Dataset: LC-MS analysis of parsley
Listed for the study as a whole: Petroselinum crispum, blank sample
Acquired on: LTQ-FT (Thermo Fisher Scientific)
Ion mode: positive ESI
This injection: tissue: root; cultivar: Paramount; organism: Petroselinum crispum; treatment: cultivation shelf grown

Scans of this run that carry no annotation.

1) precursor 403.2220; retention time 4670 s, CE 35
386.3386 ... 100, 375.3739 ... 54, 385.3894 ... 44, 274.3053 ... 16, 333.1452 ... 14, 340.2666 ... 10, 257.1883 ... 10, 358.3083 ... 9, 290.2079 ... 8, 357.2491 ... 8, 316.2950 ... 7, 368.3192 ... 6, 305.2476 ... 6, 251.1956 ... 6, 188.1316 ... 5, 272.2521 ... 5, 283.3279 ... 5, 273.1930 ... 4, 289.2485 ... 4, 307.2619 ... 4, 276.1747 ... 3, 225.1647 ... 3, 359.3496 ... 3, 342.2585 ... 3, 288.2353 ... 3, 246.1652 ... 3, 347.3928 ... 3, 222.2543 ... 2, 312.2448 ... 2, 130.0079 ... 2, 292.3258 ... 2, 187.1132 ... 2, 256.2251 ... 2, 322.1959 ... 2, 229.2471 ... 2

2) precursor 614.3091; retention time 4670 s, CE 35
596.3190 ... 100, 595.3535 ... 97, 583.4004 ... 48, 446.3197 ... 39, 469.2152 ... 33, 578.7296 ... 33, 396.9175 ... 30, 597.3749 ... 29, 554.7888 ... 27, 483.4158 ... 27, 527.2959 ... 26, 372.2311 ... 24, 585.1605 ... 23, 441.2979 ... 23, 511.1884 ... 23, 601.9849 ... 22, 401.8527 ... 22, 550.0300 ... 22, 462.3196 ... 21, 509.7608 ... 21, 236.1859 ... 19, 475.4855 ... 19, 524.8428 ... 18, 419.9319 ... 17, 540.3013 ... 17, 605.3984 ... 17, 523.1526 ... 17, 541.8386 ... 17, 581.5068 ... 17, 418.0688 ... 16, 548.2199 ... 15, 515.5634 ... 15, 528.9254 ... 15, 486.3091 ... 15, 577.1927 ... 15, 425.2292 ... 14

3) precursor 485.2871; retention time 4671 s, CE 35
467.3046 ... 100, 475.8812 ... 45, 466.3913 ... 23, 439.4554 ... 19, 449.2516 ... 17, 441.4222 ... 16, 319.3691 ... 14, 470.8290 ... 14, 267.2375 ... 14, 313.0956 ... 13, 457.5350 ... 12, 361.8595 ... 12, 468.1284 ... 11, 210.7506 ... 10, 372.3220 ... 10, 296.9776 ... 9, 389.2682 ... 9, 462.3146 ... 9, 407.4341 ... 9, 365.2876 ... 8, 381.1333 ... 8, 395.3937 ... 8, 463.0096 ... 8, 177.1526 ... 8, 181.1904 ... 8, 476.9131 ... 7, 263.2375 ... 7, 271.1950 ... 7, 413.3943 ... 7, 430.3395 ... 7, 339.3797 ... 7, 383.3896 ... 7, 287.1782 ... 7, 421.3377 ... 7, 448.5444 ... 7, 412.4324 ... 6

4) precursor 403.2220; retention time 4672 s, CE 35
386.2738 ... 100, 375.2338 ... 55, 385.2626 ... 39, 274.2546 ... 16, 357.1784 ... 11, 257.2436 ... 9, 251.1822 ... 8, 358.2655 ... 8, 316.2321 ... 8, 333.2294 ... 8, 290.2269 ... 8, 340.1823 ... 7, 368.2281 ... 7, 305.2816 ... 6, 188.1611 ... 5, 289.3003 ... 4, 359.2848 ... 4, 307.3284 ... 4, 272.1914 ... 4, 283.2669 ... 4, 273.2380 ... 3, 270.0979 ... 3, 222.1741 ... 3, 276.3069 ... 3, 239.2411 ... 3, 229.1679 ... 3, 288.3201 ... 3, 347.3583 ... 2, 129.9229 ... 2, 233.1407 ... 2, 246.2810 ... 2, 367.3438 ... 2

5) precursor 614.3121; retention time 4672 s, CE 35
596.3044 ... 100, 595.3932 ... 94, 528.1507 ... 50, 554.4950 ... 31, 574.4970 ... 27, 567.8978 ... 26, 578.1789 ... 25, 598.9924 ... 24, 414.0845 ... 24, 597.7355 ... 23, 400.2335 ... 23, 570.7158 ... 18, 309.2589 ... 17, 539.6595 ... 17, 484.0143 ... 17, 571.3992 ... 16, 581.6821 ... 15, 513.8781 ... 15, 532.1990 ... 15, 409.3774 ... 15, 430.3215 ... 15, 467.3403 ... 15, 485.1213 ... 15, 277.1750 ... 15, 339.0823 ... 14, 370.9209 ... 14, 418.4724 ... 14, 471.5591 ... 14, 203.1841 ... 14, 546.9718 ... 13, 481.4921 ... 13, 569.4155 ... 13, 295.2051 ... 13, 557.9754 ... 13, 512.5301 ... 13, 605.3332 ... 12

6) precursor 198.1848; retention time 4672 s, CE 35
82.9732 ... 100, 96.9855 ... 84, 107.0049 ... 56, 121.0589 ... 55, 94.9926 ... 52, 69.0088 ... 51, 80.9278 ... 50, 111.0154 ... 49, 180.1730 ... 44, 93.0535 ... 38, 114.0383 ... 35, 99.9863 ... 29, 128.1652 ... 25, 163.1402 ... 23, 78.9632 ... 22, 156.1522 ... 21, 125.0874 ... 18, 70.9868 ... 17, 86.0189 ... 17, 72.0343 ... 16, 109.0267 ... 16, 67.0589 ... 14, 135.0487 ... 13, 156.9223 ... 11, 139.0915 ... 10, 124.1008 ... 9, 122.9815 ... 8, 181.1651 ... 8, 137.9695 ... 8, 85.0195 ... 7, 142.1321 ... 7, 182.9288 ... 6, 109.9983 ... 6, 104.9985 ... 5, 169.9039 ... 4, 90.9298 ... 4

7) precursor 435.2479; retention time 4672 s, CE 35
403.3097 ... 100, 404.2862 ... 72, 417.2636 ... 45, 418.2711 ... 27, 239.1920 ... 7, 161.1292 ... 6, 400.3983 ... 4, 274.9955 ... 4, 187.0898 ... 3, 399.2795 ... 3, 267.0573 ... 3, 389.3472 ... 3, 390.3695 ... 2, 377.1519 ... 2

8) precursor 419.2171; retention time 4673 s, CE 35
401.3095 ... 100, 402.2507 ... 61, 383.3058 ... 33, 384.3683 ... 19, 239.1570 ... 18, 373.3296 ... 8, 144.0059 ... 8, 259.1893 ... 6, 374.2861 ... 5, 391.3734 ... 5, 258.1366 ... 4, 210.0837 ... 4, 273.2135 ... 4, 276.2899 ... 3, 222.1347 ... 3, 193.1830 ... 3, 356.3718 ... 3, 387.2981 ... 3, 359.3670 ... 3, 341.2839 ... 2, 324.2845 ... 2, 225.1604 ... 2, 366.2663 ... 2, 241.1324 ... 2, 171.1745 ... 2, 267.1591 ... 2

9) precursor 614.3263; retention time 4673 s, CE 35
595.5114 ... 100, 596.5558 ... 75, 578.6118 ... 30, 508.4630 ... 21, 425.7099 ... 20, 597.2689 ... 19, 581.7078 ... 16, 572.5914 ... 16, 461.2463 ... 15, 539.4162 ... 15, 415.0682 ... 15, 466.2226 ... 15, 476.8217 ... 15, 498.6576 ... 14, 485.4152 ... 13, 448.2532 ... 13, 386.3889 ... 13, 589.3561 ... 12, 553.5825 ... 12, 583.6839 ... 11, 396.3725 ... 11, 372.7827 ... 11, 399.4137 ... 10, 405.4597 ... 10, 480.3618 ... 10, 569.6952 ... 10, 325.1583 ... 10, 576.6577 ... 9, 567.3418 ... 9, 423.1445 ... 8, 526.4117 ... 8, 310.3340 ... 8, 467.2848 ... 8, 512.9000 ... 8, 540.2204 ... 8, 510.3683 ... 8

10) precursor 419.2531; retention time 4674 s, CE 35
402.2662 ... 100, 401.3382 ... 79, 384.3101 ... 36, 403.3770 ... 30, 383.3330 ... 29, 239.0961 ... 17, 259.2474 ... 10, 385.3843 ... 10, 144.0953 ... 9, 240.2180 ... 5, 374.4456 ... 5, 373.3051 ... 5, 209.9338 ... 5, 267.1131 ... 4, 391.4447 ... 4, 276.3473 ... 4, 260.1507 ... 4, 193.1376 ... 3, 356.2255 ... 3, 196.0075 ... 3, 213.2056 ... 2, 225.0841 ... 2, 277.2052 ... 2, 324.2004 ... 2, 375.3979 ... 2, 223.2164 ... 2, 241.2411 ... 2

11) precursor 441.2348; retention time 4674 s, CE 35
423.2463 ... 100, 409.2329 ... 43, 422.2558 ... 32, 424.3311 ... 26, 209.0234 ... 24, 367.9346 ... 21, 381.4080 ... 21, 290.1777 ... 20, 397.3603 ... 18, 426.2623 ... 16, 395.2908 ... 15, 166.8538 ... 12, 391.2025 ... 11, 311.2804 ... 11, 248.0408 ... 10, 365.3234 ... 10, 261.1564 ... 9, 394.1910 ... 8, 399.4021 ... 8, 177.1093 ... 8, 341.3269 ... 8, 431.6668 ... 8, 413.4758 ... 7, 380.3708 ... 6, 366.8482 ... 6, 289.1554 ... 6, 432.5302 ... 6, 230.0519 ... 6, 383.3605 ... 5, 429.5087 ... 5, 358.1463 ... 5, 316.2559 ... 5, 291.1743 ... 4, 385.9265 ... 4, 263.1847 ... 4, 338.3518 ... 4

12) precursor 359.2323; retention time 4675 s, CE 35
342.3415 ... 100, 341.3288 ... 64, 314.3069 ... 14, 331.3634 ... 13, 324.2307 ... 12, 276.2603 ... 9, 300.3633 ... 9, 256.2258 ... 7, 296.2379 ... 6, 323.3309 ... 6, 299.3039 ... 5, 327.2605 ... 5, 278.2932 ... 4, 282.3090 ... 4, 265.1903 ... 3, 315.2928 ... 3, 251.2228 ... 3, 205.1110 ... 3, 330.1867 ... 3, 285.1777 ... 3, 298.3733 ... 3, 316.2462 ... 3, 259.1336 ... 2, 188.1284 ... 2, 317.1989 ... 2, 247.2341 ... 2, 227.0475 ... 2

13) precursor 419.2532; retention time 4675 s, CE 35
401.3089 ... 100, 402.2660 ... 98, 383.3255 ... 32, 384.3246 ... 31, 403.2795 ... 20, 239.1104 ... 19, 144.0375 ... 10, 259.2072 ... 9, 385.3672 ... 7, 373.4228 ... 7, 374.3546 ... 5, 391.3304 ... 4, 193.1489 ... 4, 276.2583 ... 4, 258.2531 ... 4, 356.2097 ... 4, 240.1542 ... 3, 260.1854 ... 3, 210.1432 ... 3, 196.0304 ... 3, 267.1528 ... 3, 225.1291 ... 3, 277.1436 ... 3, 223.0942 ... 2, 171.0448 ... 2, 192.1650 ... 2, 249.1191 ... 2, 161.1049 ... 2, 241.1588 ... 2, 273.2194 ... 2, 375.2938 ... 2, 215.1684 ... 2

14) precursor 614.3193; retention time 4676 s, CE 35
595.4103 ... 100, 596.3747 ... 59, 451.4838 ... 31, 536.9053 ... 24, 597.4016 ... 17, 582.5626 ... 16, 483.2202 ... 16, 605.0379 ... 15, 374.1071 ... 14, 568.5335 ... 13, 570.4869 ... 13, 551.7885 ... 13, 529.2372 ... 13, 307.2121 ... 12, 579.3928 ... 12, 581.9038 ... 12, 187.0211 ... 12, 527.8773 ... 12, 354.2426 ... 10, 222.2033 ... 10, 606.1071 ... 10, 293.2897 ... 10, 430.4034 ... 10, 509.5359 ... 10, 549.4258 ... 10, 533.6587 ... 10, 429.2362 ... 9, 336.1532 ... 9, 338.3789 ... 9, 550.9048 ... 9, 411.4579 ... 9, 432.3535 ... 9, 245.1733 ... 8, 540.8108 ... 8, 601.9030 ... 8, 594.0789 ... 8

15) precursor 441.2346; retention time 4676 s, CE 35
423.3435 ... 100, 409.2914 ... 83, 422.3739 ... 77, 290.1818 ... 60, 424.4703 ... 49, 209.0667 ... 47, 381.3435 ... 39, 365.3164 ... 24, 395.4093 ... 23, 413.4820 ... 23, 248.2053 ... 22, 397.3953 ... 22, 167.0029 ... 22, 207.2471 ... 15, 410.1952 ... 15, 380.4311 ... 14, 367.9463 ... 13, 261.0789 ... 13, 218.0627 ... 13, 367.3102 ... 12, 382.3465 ... 10, 177.0296 ... 10, 350.8949 ... 9, 237.1964 ... 9, 394.2999 ... 9, 355.0151 ... 9, 297.0542 ... 9, 376.0470 ... 9, 405.4663 ... 8, 263.1996 ... 8, 211.2311 ... 7, 391.0638 ... 7, 230.2445 ... 7, 426.4131 ... 7, 311.3072 ... 7, 299.1513 ... 7

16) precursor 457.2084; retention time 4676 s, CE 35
209.0401 ... 100, 439.2165 ... 23, 263.0941 ... 14, 413.3050 ... 11, 447.4590 ... 9, 396.2581 ... 8, 397.3391 ... 7, 425.3728 ... 6, 438.2867 ... 5, 392.8473 ... 5, 411.4615 ... 4, 374.9919 ... 4, 271.1267 ... 4, 440.3780 ... 4, 234.9824 ... 4, 419.3462 ... 3, 327.2517 ... 3, 395.0497 ... 3, 269.2675 ... 3, 381.3634 ... 3, 428.0465 ... 2, 416.3482 ... 2, 373.6665 ... 2

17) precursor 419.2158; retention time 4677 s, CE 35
401.2919 ... 100, 402.3189 ... 63, 383.3198 ... 39, 384.2929 ... 23, 239.0998 ... 17, 144.0118 ... 9, 373.3343 ... 8, 259.1713 ... 7, 258.1789 ... 6, 374.3216 ... 4, 210.0794 ... 4, 276.2080 ... 4, 356.2819 ... 4, 391.3549 ... 3, 193.1537 ... 3, 225.1235 ... 2, 196.1859 ... 2, 342.2472 ... 2, 359.1415 ... 2, 267.1939 ... 2, 273.2290 ... 2, 241.1721 ... 2, 324.3847 ... 2, 387.1643 ... 2, 222.1414 ... 2, 223.1044 ... 2

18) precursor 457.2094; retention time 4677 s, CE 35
209.0744 ... 100, 439.3929 ... 17, 263.1188 ... 9, 438.4080 ... 7, 413.2624 ... 7, 396.3385 ... 6, 447.5082 ... 5, 411.3699 ... 4, 410.0028 ... 4, 448.2889 ... 3, 277.1844 ... 3, 327.0084 ... 3, 397.4658 ... 2, 440.2889 ... 2, 379.1930 ... 2, 271.1897 ... 2, 395.6949 ... 2, 425.3472 ... 2, 297.2758 ... 2

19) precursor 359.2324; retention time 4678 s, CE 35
342.2782 ... 100, 341.2988 ... 61, 340.3340 ... 13, 331.2727 ... 12, 276.2924 ... 11, 324.3802 ... 8, 314.2423 ... 8, 300.2052 ... 6, 313.2392 ... 5, 299.3736 ... 5, 256.1933 ... 4, 317.2508 ... 3, 149.9641 ... 3, 278.2496 ... 3, 251.1388 ... 3, 265.1171 ... 3, 327.2472 ... 3, 258.1994 ... 2, 282.1579 ... 2

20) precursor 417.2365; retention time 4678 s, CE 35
400.3749 ... 100, 239.1712 ... 92, 399.3378 ... 73, 389.4540 ... 63, 340.2043 ... 29, 274.2924 ... 28, 179.1155 ... 22, 265.0413 ... 17, 267.0063 ... 13, 144.0772 ... 11, 372.3347 ... 10, 371.2963 ... 10, 357.3805 ... 9, 210.1027 ... 8, 223.1101 ... 7, 195.1362 ... 6, 329.2213 ... 6, 382.3475 ... 6, 257.1643 ... 6, 322.2224 ... 5, 381.4148 ... 5, 161.0938 ... 4, 333.1983 ... 4, 283.1382 ... 4, 190.9497 ... 4, 229.2894 ... 4, 227.1392 ... 3, 276.3481 ... 3, 153.1501 ... 3, 321.2148 ... 3, 245.1091 ... 3, 385.2193 ... 3, 225.2140 ... 3, 302.7231 ... 3, 169.1656 ... 3, 305.0909 ... 2

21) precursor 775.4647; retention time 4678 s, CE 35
757.4919 ... 100, 527.4152 ... 33, 515.4403 ... 22, 739.7063 ... 9, 758.5453 ... 9, 611.4805 ... 8, 533.3298 ... 7, 740.7103 ... 7, 545.5612 ... 6, 499.2949 ... 5, 729.4703 ... 4, 475.9932 ... 3, 471.4757 ... 3, 629.5234 ... 3, 498.4751 ... 3, 497.3941 ... 3, 453.6741 ... 3, 485.4671 ... 3, 481.3855 ... 3, 303.3096 ... 3, 714.6525 ... 2, 493.1751 ... 2, 371.6915 ... 2, 329.8380 ... 2, 443.4980 ... 2, 731.6046 ... 2, 577.6320 ... 2

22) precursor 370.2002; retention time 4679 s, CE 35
241.1638 ... 100, 222.0841 ... 99, 352.2994 ... 44, 351.2440 ... 44, 184.0299 ... 44, 286.1180 ... 18, 141.8225 ... 11, 257.2727 ... 10, 324.2104 ... 10, 280.3404 ... 9, 308.8938 ... 7, 327.3288 ... 7, 274.8526 ... 7, 328.1806 ... 6, 311.2769 ... 6, 251.2066 ... 5, 306.1201 ... 5, 185.0414 ... 5, 299.1904 ... 5, 353.3178 ... 5, 326.3923 ... 5, 295.1920 ... 5, 355.3338 ... 4, 300.2081 ... 4, 333.2828 ... 4, 128.9944 ... 4, 325.2365 ... 4, 171.0412 ... 4, 211.7699 ... 4, 310.2349 ... 3, 337.7348 ... 3, 226.1575 ... 3, 258.2089 ... 3, 277.1105 ... 3, 268.2380 ... 3, 334.3088 ... 3

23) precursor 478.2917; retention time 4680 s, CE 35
337.3286 ... 100, 460.3674 ... 6

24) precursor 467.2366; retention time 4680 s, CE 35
449.3137 ... 100, 435.3043 ... 27, 448.3027 ... 14, 423.3330 ... 11, 421.4038 ... 9, 450.3485 ... 8, 434.4097 ... 8, 429.1642 ... 8, 407.4522 ... 7, 379.4024 ... 7, 458.7201 ... 7, 237.1094 ... 6, 277.3138 ... 6, 408.9282 ... 5, 403.2983 ... 5, 213.0853 ... 5, 366.3454 ... 5, 452.7761 ... 4, 457.7016 ... 4, 405.2321 ... 4, 431.3306 ... 4, 385.2909 ... 4, 319.2682 ... 4, 425.3719 ... 4, 370.4324 ... 4, 238.2170 ... 4, 437.2913 ... 4, 417.0758 ... 4, 396.7652 ... 3, 436.2337 ... 3, 390.2724 ... 3, 304.3635 ... 3, 229.9667 ... 3, 341.3466 ... 3, 447.0355 ... 3, 426.3753 ... 3

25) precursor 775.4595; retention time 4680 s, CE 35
757.5312 ... 100, 527.4420 ... 40, 515.3505 ... 21, 740.7214 ... 13, 545.3498 ... 10, 758.6808 ... 10, 391.2919 ... 7, 498.1180 ... 7, 499.3654 ... 7, 533.4241 ... 5, 731.7084 ... 5, 739.5617 ... 5, 510.3228 ... 4, 485.4424 ... 4, 646.5134 ... 4, 628.5782 ... 4, 493.4698 ... 3, 369.2138 ... 3, 460.4670 ... 3, 416.4392 ... 3, 729.1693 ... 3, 567.7403 ... 3, 713.6219 ... 2, 454.4483 ... 2, 729.8309 ... 2, 516.1398 ... 2, 526.3303 ... 2, 603.3450 ... 2, 511.4560 ... 2, 418.3229 ... 2

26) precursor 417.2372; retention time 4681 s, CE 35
239.1126 ... 100, 400.2841 ... 100, 389.2953 ... 75, 399.3517 ... 66, 274.2655 ... 23, 340.2946 ... 22, 179.0847 ... 21, 210.0760 ... 16, 372.4109 ... 15, 265.0643 ... 14, 144.0799 ... 13, 371.2237 ... 13, 322.2489 ... 10, 267.0909 ... 9, 223.0230 ... 8, 382.0662 ... 7, 195.1202 ... 6, 380.9419 ... 6, 231.2027 ... 5, 344.4017 ... 5, 398.1508 ... 5, 357.3134 ... 4, 227.1160 ... 4, 213.0403 ... 4, 191.1108 ... 4, 257.3097 ... 4, 333.1390 ... 4, 161.0926 ... 3, 225.1945 ... 3, 373.2274 ... 3, 260.9650 ... 3, 375.3545 ... 3, 343.3633 ... 3, 263.3318 ... 3, 385.4673 ... 3, 359.4327 ... 2

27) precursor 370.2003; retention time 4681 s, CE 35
241.2159 ... 100, 222.0257 ... 94, 352.3789 ... 48, 184.0785 ... 48, 351.3138 ... 36, 342.3348 ... 13, 286.2335 ... 12, 324.0491 ... 11, 327.0927 ... 10, 257.1990 ... 10, 328.2528 ... 9, 326.2255 ... 9, 299.2496 ... 9, 300.1779 ... 8, 248.0775 ... 7, 311.1216 ... 6, 258.1874 ... 6, 142.1080 ... 6, 325.2383 ... 5, 361.3325 ... 5, 309.3552 ... 5, 280.2134 ... 5, 288.1974 ... 4, 144.9374 ... 4, 341.4163 ... 4, 298.3104 ... 4, 338.2496 ... 4, 215.1703 ... 4, 167.0323 ... 4, 334.3968 ... 4, 281.1955 ... 4, 171.1906 ... 3, 263.2687 ... 3, 314.7282 ... 3, 254.8584 ... 3, 353.2912 ... 3

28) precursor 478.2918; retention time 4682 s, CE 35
337.3448 ... 100, 460.3207 ... 4

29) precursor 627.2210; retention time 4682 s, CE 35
351.1293 ... 100, 489.1622 ... 39, 609.3217 ... 26, 608.6570 ... 17, 365.2368 ... 13, 488.3499 ... 10, 591.3536 ... 10, 583.3668 ... 8, 368.1121 ... 7, 485.0769 ... 7, 551.2944 ... 7, 594.2305 ... 6, 471.3311 ... 6, 417.1018 ... 6, 427.1921 ... 5, 580.4575 ... 5, 467.1323 ... 5, 409.2438 ... 5, 255.1817 ... 5, 618.1636 ... 5, 369.2133 ... 4, 441.2960 ... 4, 347.9226 ... 4, 565.5634 ... 4, 469.4416 ... 4, 496.7290 ... 4, 600.4124 ... 4, 320.7047 ... 3, 444.9182 ... 3, 455.7656 ... 3, 506.7430 ... 3, 582.3432 ... 3, 446.3196 ... 3, 213.0247 ... 3, 271.2230 ... 3, 526.2601 ... 3

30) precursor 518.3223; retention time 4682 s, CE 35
500.3633 ... 100, 184.1330 ... 39, 501.2466 ... 3, 508.8695 ... 3, 472.4446 ... 3

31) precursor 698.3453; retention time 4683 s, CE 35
551.4051 ... 100, 552.5266 ... 50, 569.3784 ... 24, 391.3619 ... 16, 570.3754 ... 8, 392.3934 ... 6, 466.3574 ... 5, 624.4520 ... 4, 623.4508 ... 4, 680.5521 ... 3, 681.4318 ... 3, 467.3743 ... 2, 423.4097 ... 2

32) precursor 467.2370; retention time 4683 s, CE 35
449.3337 ... 100, 448.4271 ... 38, 435.3358 ... 32, 403.3079 ... 17, 434.3579 ... 13, 422.3364 ... 11, 379.1666 ... 10, 458.0141 ... 9, 431.2932 ... 8, 409.2884 ... 8, 450.0868 ... 8, 421.2291 ... 8, 338.9538 ... 7, 247.1658 ... 7, 407.3402 ... 6, 405.3538 ... 6, 389.2715 ... 6, 444.3426 ... 5, 213.0209 ... 5, 457.2736 ... 5, 426.3850 ... 5, 439.4651 ... 5, 436.9666 ... 5, 441.6729 ... 5, 393.3652 ... 5, 191.2372 ... 5, 406.3185 ... 5, 458.7875 ... 5, 279.0675 ... 4, 196.0822 ... 4, 231.2209 ... 4, 318.7738 ... 4, 417.2776 ... 4, 351.1054 ... 4, 333.6635 ... 4, 311.3088 ... 4

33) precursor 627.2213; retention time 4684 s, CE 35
351.2594 ... 100, 489.0579 ... 31, 609.3774 ... 17, 365.1064 ... 9, 608.6350 ... 8, 488.3344 ... 7, 485.4487 ... 5, 551.2246 ... 5, 299.0588 ... 5, 505.8554 ... 4, 386.1226 ... 4, 595.3436 ... 4, 591.2865 ... 3, 471.4130 ... 3, 463.4472 ... 3, 562.8333 ... 2, 503.3770 ... 2, 586.0113 ... 2, 323.1791 ... 2

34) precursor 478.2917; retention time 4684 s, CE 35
337.3806 ... 100, 338.3836 ... 91, 461.3294 ... 6, 460.3044 ... 4

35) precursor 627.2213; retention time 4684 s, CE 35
351.1544 ... 100, 489.0343 ... 49, 352.1602 ... 24, 609.1670 ... 13, 610.1515 ... 9, 490.0474 ... 9, 365.2419 ... 8, 299.2420 ... 6, 485.2632 ... 6, 470.9595 ... 5, 591.4029 ... 4, 417.1320 ... 3, 596.0310 ... 3, 567.6876 ... 3, 606.5233 ... 3, 506.5667 ... 2, 507.3500 ... 2

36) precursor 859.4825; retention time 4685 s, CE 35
441.3024 ... 100, 840.6014 ... 48, 841.3129 ... 37, 823.3260 ... 31, 439.3262 ... 28, 442.3483 ... 27, 440.4781 ... 23, 751.1269 ... 21, 457.3665 ... 19, 827.5787 ... 18, 561.9481 ... 18, 549.5579 ... 18, 813.4426 ... 18, 713.3624 ... 17, 605.4808 ... 17, 465.3843 ... 16, 274.2590 ... 15, 730.4465 ... 14, 621.2119 ... 14, 699.3177 ... 14, 627.8517 ... 14, 556.4640 ... 14, 677.5632 ... 13, 829.2905 ... 13, 814.3944 ... 13, 818.7243 ... 13, 619.3761 ... 12, 778.4661 ... 12, 380.2537 ... 11, 575.7147 ... 10, 353.9888 ... 9, 470.8735 ... 9, 643.5496 ... 9, 632.4072 ... 8, 846.1590 ... 8, 797.2083 ... 8

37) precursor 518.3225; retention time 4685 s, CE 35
500.4025 ... 100, 184.0875 ... 32, 472.1979 ... 3, 501.4185 ... 2

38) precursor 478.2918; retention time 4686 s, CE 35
337.3286 ... 100, 338.3128 ... 28, 460.3169 ... 5, 461.2625 ... 2

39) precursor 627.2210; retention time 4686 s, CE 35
351.1371 ... 100, 489.1339 ... 34, 609.1512 ... 13, 352.3076 ... 10, 488.5213 ... 8, 365.2032 ... 8, 490.1130 ... 7, 610.2881 ... 6, 471.2816 ... 5, 507.0325 ... 5, 485.1594 ... 4, 299.1488 ... 4, 591.3336 ... 3, 503.2663 ... 2

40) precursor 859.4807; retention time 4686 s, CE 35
441.4249 ... 100, 841.5859 ... 95, 442.1879 ... 69, 439.2698 ... 57, 840.7076 ... 55, 549.9852 ... 38, 455.3693 ... 30, 639.2275 ... 27, 439.9587 ... 25, 682.4120 ... 20, 617.7082 ... 19, 662.9108 ... 19, 581.6861 ... 19, 849.6121 ... 18, 815.1425 ... 15, 831.2084 ... 15, 797.6987 ... 15, 675.4048 ... 14, 720.7224 ... 14, 443.3335 ... 13, 809.2353 ... 13, 610.4614 ... 13, 456.3663 ... 12, 550.6305 ... 12, 537.0312 ... 11, 798.4257 ... 10, 835.0396 ... 10, 573.7032 ... 9, 828.2600 ... 9, 766.4847 ... 9, 691.2141 ... 9, 260.7475 ... 9, 788.4998 ... 8, 539.3038 ... 8, 453.4603 ... 8, 832.7571 ... 8
